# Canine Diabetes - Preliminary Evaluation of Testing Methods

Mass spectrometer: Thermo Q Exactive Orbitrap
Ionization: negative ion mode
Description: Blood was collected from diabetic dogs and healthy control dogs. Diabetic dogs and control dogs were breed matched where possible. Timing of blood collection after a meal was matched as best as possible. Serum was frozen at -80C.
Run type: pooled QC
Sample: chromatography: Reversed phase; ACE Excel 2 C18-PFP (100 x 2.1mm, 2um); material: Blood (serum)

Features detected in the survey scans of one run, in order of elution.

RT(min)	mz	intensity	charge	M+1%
4.83	204.9795	1.5e5	-	-
4.83	222.9357	1.0e5	-	-
4.85	92.0066	1.9e5	-	-
4.88	89.0749	9.7e4	-	-
4.89	72.9925	2.5e5	-	-
4.89	117.0557	2.1e5	-	-
4.90	197.0566	1.6e5	-	-
4.91	232.0283	1.0e5	-	-
4.91	92.0066	2.2e5	-	-
4.93	92.0066	1.9e5	-	-
4.95	92.0066	2.0e5	-	-
4.97	89.0098	2.5e5	-	-
4.98	72.9925	2.4e5	-	-
4.98	92.0066	2.2e5	-	-
5.07	92.0066	1.9e5	-	-
5.08	88.9653	2.5e5	-	-
5.10	89.0096	2.4e5	-	-
5.10	92.0066	2.0e5	-	-
5.13	186.9648	2.1e5	-	-
5.13	310.0791	1.0e5	-	-
5.15	100.9879	1.4e5	-	-
5.18	92.0066	2.2e5	-	-
5.27	117.0557	1.1e5	-	-
5.27	92.0066	2.0e5	-	-
5.31	92.0066	2.2e5	-	-
5.35	100.9879	1.4e5	-	-
5.36	334.9208	9.2e4	-	-
5.36	88.9653	2.5e5	-	-
5.40	92.0066	2.1e5	-	-
5.41	161.9866	5.7e5	-	-
5.43	88.9664	2.1e5	-	-
5.44	181.0367	9.6e4	-	-
5.48	182.0458	4.4e5	-	-
5.50	92.0066	2.2e5	-	-
5.55	72.9925	2.9e5	-	-
5.56	89.0096	2.5e5	-	-
5.60	88.9652	2.5e5	-	-
5.60	92.0066	2.2e5	-	-
5.61	88.8994	9.4e4	-	-
5.62	89.0749	1.0e5	-	-
5.66	92.0066	2.1e5	-	-
5.74	92.0066	2.0e5	-	-
5.75	117.0557	5.8e5	1	6
5.77	93.0075	1.1e5	-	-
5.78	92.0066	2.4e5	-	-
5.78	88.9662	1.9e5	-	-
5.78	100.9879	1.0e5	-	-
5.80	89.0099	1.9e5	-	-
5.87	75.0082	1.4e5	-	-
5.94	92.0250	1.3e5	-	-
5.94	71.0496	1.1e5	-	-
5.95	185.0430	5.3e5	1	6
5.95	229.0327	1.8e5	-	-
5.95	88.9654	1.7e5	-	-
5.95	175.0142	1.2e5	-	-
5.95	161.0456	1.1e5	-	-
5.96	247.0132	1.7e5	-	-
5.96	115.0401	1.2e5	-	-
5.99	147.0663	1.1e5	-	-
5.99	131.0349	2.1e5	1	4
6.01	92.0250	1.5e5	-	-
6.03	92.0250	1.5e5	-	-
6.05	303.0832	1.1e5	1	13
6.05	257.0778	9.7e4	-	-
6.05	92.0250	1.7e5	-	-
6.10	267.0733	4.7e5	1	12
6.10	112.0040	1.5e5	-	-
6.11	148.0252	1.2e5	-	-
6.11	92.0250	1.7e5	-	-
6.11	88.9657	1.6e5	-	-
6.12	208.0648	4.4e5	1	10
6.12	103.0147	1.3e5	-	-
6.13	180.0526	1.1e5	-	-
6.14	92.0250	1.9e5	-	-
6.18	99.0197	1.1e5	-	-
6.19	271.0318	2.2e5	1	8
6.21	159.0662	2.4e5	1	10
6.21	169.0982	4.2e5	1	10
6.21	142.0873	3.0e5	1	7
6.21	75.0082	2.0e5	-	-
6.23	130.0146	5.2e5	-	-
6.23	103.0034	3.5e5	-	-
6.23	98.0245	2.2e5	-	-
6.23	118.0146	2.0e5	-	-
6.23	92.0250	2.0e5	-	-
6.23	132.0302	1.5e5	-	-
6.23	171.0411	1.2e5	-	-
6.23	117.0193	1.2e5	-	-
6.23	146.0096	1.1e5	-	-
6.23	187.0360	9.2e4	-	-
6.23	97.0040	3.1e5	-	-
6.23	138.0309	1.6e5	-	-
6.23	316.0672	1.5e5	1	13
6.23	148.9546	1.5e5	-	-
6.23	267.0733	9.3e4	-	-
6.23	294.0296	5.7e5	1	13
6.23	170.0918	3.5e5	-	-
6.23	114.0196	2.4e5	-	-
6.23	99.0197	1.5e5	-	-
6.24	132.9950	2.1e5	-	-
6.24	300.0468	1.5e5	-	-
6.24	362.0169	1.1e5	1	19
6.24	310.0020	1.5e5	-	-
6.24	338.0194	1.0e5	-	-
6.24	96.0088	9.5e4	1	12
6.24	210.9722	9.4e4	-	-
6.25	180.0666	2.2e5	1	12
6.25	219.0873	3.3e5	1	10
6.25	261.0912	2.7e5	1	12
6.25	157.0254	1.6e5	-	-
6.25	146.9466	1.5e5	-	-
6.25	142.0146	1.0e5	-	-
6.26	156.9753	7.7e5	-	-
6.26	223.0378	1.1e5	-	-
6.27	218.9968	1.0e5	-	-
6.27	102.0195	1.1e5	-	-
6.28	310.0792	1.7e5	1	12
6.30	141.0194	2.3e5	1	3
6.30	92.0250	1.9e5	-	-
6.30	208.9760	1.2e5	-	-
6.31	197.0679	2.5e5	1	8
6.31	88.9654	1.2e5	-	-
6.33	416.0834	3.3e5	1	19
6.33	394.0754	1.1e5	1	20
6.33	174.0593	3.3e5	-	-
6.35	92.0066	2.3e5	-	-
6.37	159.0663	2.6e5	1	8
6.43	126.9050	9.4e4	-	-
6.46	217.1192	1.2e5	1	13
6.48	92.0066	2.3e5	-	-
6.49	204.9808	1.5e5	1	8
6.49	207.0774	5.9e5	1	11
6.49	190.0509	2.4e5	1	13
6.49	275.0656	1.3e5	1	18
6.49	205.0717	1.3e5	-	-
6.49	253.0829	2.5e5	1	13
6.50	173.0455	2.4e5	1	8
6.50	174.0593	3.3e5	-	-
6.50	195.0522	1.4e5	1	11
6.50	167.0462	9.6e4	1	10
6.51	211.0836	1.3e5	-	-
6.51	158.0822	1.0e5	-	-
6.52	147.0663	2.7e5	1	7
6.52	156.0666	1.1e5	1	10
6.53	96.9693	5.4e5	-	-
6.53	99.0197	1.4e5	-	-
6.54	196.0615	9.3e4	1	14
6.55	219.0873	2.1e5	1	9
6.56	92.0250	2.2e5	-	-
6.56	126.9051	2.5e5	-	-
6.56	283.0683	2.7e5	1	12
6.56	146.9611	2.6e5	-	-
6.62	188.0928	9.9e4	-	-
6.63	142.0873	4.1e5	1	8
6.63	99.0197	1.6e5	-	-
6.63	286.0908	1.1e5	1	11
6.63	308.0986	1.1e5	1	13
6.63	169.0255	1.1e5	-	-
6.63	169.0982	6.0e5	1	9
6.65	199.0612	1.2e5	1	17
6.70	158.0822	1.4e5	1	8
6.71	246.0076	5.7e5	1	8
6.71	147.0663	2.0e5	1	8
6.72	98.0245	2.3e5	-	-
6.72	96.0088	1.0e5	-	-
6.73	327.0945	1.1e5	1	14
6.73	365.1353	1.2e5	1	25
6.73	225.0880	1.8e5	1	13
6.74	113.0355	1.9e5	-	-
6.74	159.0663	9.9e4	-	-
6.75	144.0666	6.3e5	1	8
6.75	143.0714	1.8e5	-	-
6.76	329.0877	1.3e5	1	14
6.80	187.1087	2.0e5	1	9
6.81	284.0886	1.3e5	-	-
6.81	330.0942	1.1e5	-	-
6.82	231.1348	1.3e5	-	-
6.82	89.0239	5.3e5	-	-
6.82	212.0201	1.8e5	1	10
6.83	92.0066	2.3e5	-	-
6.83	111.0199	1.5e5	-	-
6.84	84.0087	4.6e5	-	-
6.84	287.0084	3.1e5	1	10
6.84	92.0250	2.0e5	-	-
6.84	203.0562	1.4e5	-	-
6.84	193.0272	1.3e5	-	-
6.84	293.0255	1.1e5	-	-
6.84	141.0306	2.9e5	-	-
6.84	125.0357	2.1e5	1	7
6.84	123.0201	1.2e5	-	-
6.84	129.0307	1.0e5	-	-
6.85	127.0150	1.3e5	-	-
6.86	227.9972	6.8e5	1	9
6.87	187.0142	1.1e5	-	-
6.87	259.0134	1.6e5	1	13
6.88	197.0431	5.2e5	1	6
6.89	233.0123	4.8e5	1	8
6.89	92.0066	2.4e5	-	-
6.89	206.0459	9.5e4	-	-
6.90	219.0774	2.0e5	1	11
6.90	131.0713	4.5e5	1	7
6.90	195.0523	4.1e5	1	7
6.91	211.0836	4.6e5	1	8
6.91	127.0402	1.2e5	-	-
6.91	137.0357	1.1e5	-	-
6.91	153.0305	1.0e5	-	-
6.92	269.0642	2.9e5	1	10
6.92	237.0532	1.5e5	1	15
6.93	218.0491	1.5e5	-	-
6.93	175.0974	2.2e5	1	10
6.93	92.0250	1.9e5	1	6
6.94	98.0245	2.0e5	-	-
6.94	218.9967	1.2e5	-	-
6.95	176.0387	2.3e5	1	13
6.96	229.1192	3.4e5	1	11
6.97	173.0819	2.1e5	1	10
6.97	309.1092	1.3e5	1	16
6.98	259.1298	1.0e5	-	-
6.98	298.0001	1.7e5	1	13
6.98	107.0249	1.2e5	-	-
6.98	108.0202	9.4e4	-	-
6.99	178.9772	1.1e5	-	-
6.99	156.0667	2.0e5	1	9
6.99	92.0250	1.8e5	-	-
7.00	356.0987	2.2e5	1	15
7.01	229.1555	1.3e5	1	15
7.03	161.0820	1.6e5	1	9
7.03	181.0143	9.3e4	-	-
7.03	255.0444	2.7e5	1	9
7.04	213.0380	3.0e5	1	8
7.04	229.0028	2.3e5	-	-
7.04	235.0198	1.3e5	-	-
7.04	218.9967	1.3e5	1	6
7.04	167.0325	5.4e5	1	5
7.05	109.0289	1.7e5	1	6
7.05	190.9907	1.3e5	-	-
7.06	92.0066	2.4e5	-	-
7.07	269.0641	3.4e5	1	13
7.07	92.0250	1.9e5	1	6
7.07	237.0532	1.6e5	1	13
7.07	331.0346	9.2e4	1	16
7.10	226.0696	1.5e5	-	-
7.10	161.0819	2.1e5	1	8
7.10	227.1036	1.3e5	1	9
7.13	292.0861	1.4e5	1	14
7.13	127.0514	9.9e4	-	-
7.13	331.0346	1.6e5	1	11
7.13	259.0352	1.0e5	-	-
7.13	269.0642	6.3e5	1	12
7.13	237.0533	3.0e5	1	12
7.14	126.0561	1.4e5	1	7
7.16	259.1298	1.2e5	1	19
7.16	175.0975	1.7e5	1	8
7.17	253.1193	1.4e5	1	15
7.22	199.0612	9.7e4	-	-
7.22	285.0476	1.2e5	-	-
7.23	151.0513	1.9e5	1	7
7.23	219.0873	1.5e5	1	8
7.23	157.0506	5.0e5	1	7
7.23	274.0026	2.7e5	1	10
7.23	233.0124	1.3e5	-	-
7.24	144.0666	1.6e5	-	-
7.24	90.9922	1.1e5	-	-
7.26	247.1185	1.4e5	1	10
7.26	92.0250	1.8e5	-	-
7.27	190.0543	7.4e5	1	10
7.27	227.9971	2.0e5	1	13
7.29	260.0232	5.7e5	1	10
7.30	247.1185	1.1e5	-	-
7.31	127.0401	5.4e5	1	7
7.31	125.0609	3.1e5	1	8
7.31	99.0449	2.4e5	1	6
7.31	136.8629	1.9e5	-	-
7.31	143.0350	1.3e5	-	-
7.32	134.8654	5.4e5	-	-
7.32	123.9021	1.3e5	-	-
7.32	132.8679	5.7e5	-	-
7.34	92.0250	1.5e5	-	-
7.34	251.1035	9.1e4	-	-
7.35	216.9811	3.1e5	1	9
7.35	92.0066	2.5e5	-	-
7.35	143.0713	1.7e5	1	8
7.35	187.0611	4.0e5	1	8
7.36	257.1007	1.0e5	-	-
7.36	247.0447	4.5e5	1	8
7.36	158.9786	1.7e5	-	-
7.36	276.9556	1.5e5	-	-
7.36	375.0379	1.4e5	1	13
7.36	278.9535	1.2e5	-	-
7.36	237.0159	1.1e5	-	-
7.36	180.0542	1.1e5	-	-
7.37	353.0561	1.9e5	1	17
7.37	225.0629	1.5e5	-	-
7.37	98.0245	1.5e5	-	-
7.37	230.9488	1.6e5	-	-
7.37	79.9565	1.2e5	-	-
7.38	93.0335	3.7e5	1	7
7.39	240.9787	5.8e5	-	-
7.39	284.9685	1.3e5	-	-
7.39	302.9490	2.4e5	1	11
7.39	211.0611	1.0e5	-	-
7.40	368.9716	3.1e5	1	18
7.40	262.9867	1.2e5	1	7
7.40	308.9661	1.8e5	-	-
7.41	230.0492	1.1e5	-	-
7.41	247.1186	9.3e4	-	-
7.42	262.0330	1.2e5	1	14
7.43	124.0405	3.2e5	1	7
7.43	242.0126	9.5e4	-	-
7.43	259.0133	2.7e5	1	10
7.44	283.0799	1.8e5	1	13
7.44	274.0390	1.2e5	-	-
7.44	251.0687	9.4e4	1	17
7.44	131.0713	4.1e5	1	7
7.44	187.0142	1.8e5	-	-
7.44	265.0305	1.0e5	-	-
7.45	151.0400	2.7e5	-	-
7.46	370.0775	3.3e5	1	17
7.46	229.1556	3.0e5	1	11
7.46	221.0929	2.2e5	1	10
7.46	201.0768	1.8e5	-	-
7.46	179.0462	1.6e5	-	-
7.46	186.0772	1.2e5	-	-
7.46	172.0980	1.0e5	-	-
7.46	203.9970	5.7e5	1	7
7.47	249.0379	5.8e5	1	11
7.47	257.0642	5.5e5	1	9
7.47	113.0243	4.5e5	-	-
7.47	239.0092	1.8e5	1	13
7.47	319.0345	1.5e5	1	19
7.47	225.0535	1.3e5	-	-
7.47	247.0267	1.2e5	-	-
7.47	204.0297	1.1e5	-	-
7.48	311.0085	1.4e5	1	12
7.48	171.0664	1.0e5	-	-
7.48	246.9918	9.2e4	-	-
7.48	98.0245	1.6e5	-	-
7.49	202.1085	1.5e5	-	-
7.49	343.0668	2.7e5	1	16
7.49	247.1187	2.1e5	-	-
7.49	122.0361	1.7e5	-	-
7.49	251.0686	1.5e5	1	19
7.50	429.1740	7.0e5	1	19
7.50	407.1920	3.9e5	1	23
7.50	261.0509	3.5e5	1	11
7.50	301.0691	2.8e5	-	-
7.50	185.0818	2.5e5	1	13
7.50	315.0697	2.4e5	1	13
7.50	355.0322	1.6e5	1	16
7.50	303.0174	1.5e5	-	-
7.50	167.0384	1.5e5	-	-
7.50	331.0343	1.3e5	1	9
7.50	317.0853	1.3e5	-	-
7.50	277.0156	1.1e5	-	-
7.50	159.0665	1.1e5	-	-
7.50	467.1213	1.0e5	1	21
7.50	271.0798	9.6e4	-	-
7.50	293.0620	3.5e5	1	12
7.50	445.1392	2.4e5	1	20
7.50	451.1561	1.9e5	1	24
7.50	292.9886	1.1e5	-	-
7.51	209.0678	6.2e5	1	8
7.51	164.8361	3.1e5	-	-
7.51	227.1036	9.7e4	-	-
7.52	317.0336	2.9e5	1	15
7.52	411.1268	1.2e5	1	16
7.53	166.9243	1.7e5	-	-
7.53	208.0615	3.3e5	-	-
7.54	187.0975	5.3e5	1	10
7.54	121.0296	2.2e5	-	-
7.54	230.9967	1.5e5	1	8
7.54	249.0379	1.1e5	1	12
7.54	146.9386	3.1e5	-	-
7.54	164.9272	5.0e5	-	-
7.54	180.8996	9.2e4	-	-
7.55	190.9284	4.7e5	1	5
7.55	169.0507	1.4e5	-	-
7.55	304.9140	9.9e4	-	-
7.56	157.0506	3.9e5	1	8
7.56	172.0980	2.8e5	1	8
7.57	242.9433	3.9e5	1	6
7.57	106.0409	2.7e5	1	7
7.58	222.0771	5.7e5	1	11
7.58	144.0456	1.2e5	-	-
7.58	215.0923	7.2e5	1	12
7.58	246.9916	2.8e5	1	10
7.58	171.0663	2.6e5	1	9
7.59	257.0642	3.5e5	1	11
7.59	199.0587	3.4e5	1	7
7.59	113.0243	3.0e5	1	5
7.59	319.0346	1.2e5	-	-
7.59	188.0929	5.1e5	-	-
7.60	92.0250	1.5e5	-	-
7.60	248.9602	1.1e5	-	-
7.61	156.0666	3.8e5	1	8
7.61	97.0041	1.9e5	-	-
7.61	109.0406	1.5e5	-	-
7.61	336.0593	1.5e5	1	27
7.61	168.0667	1.2e5	-	-
7.62	145.0507	2.4e5	-	-
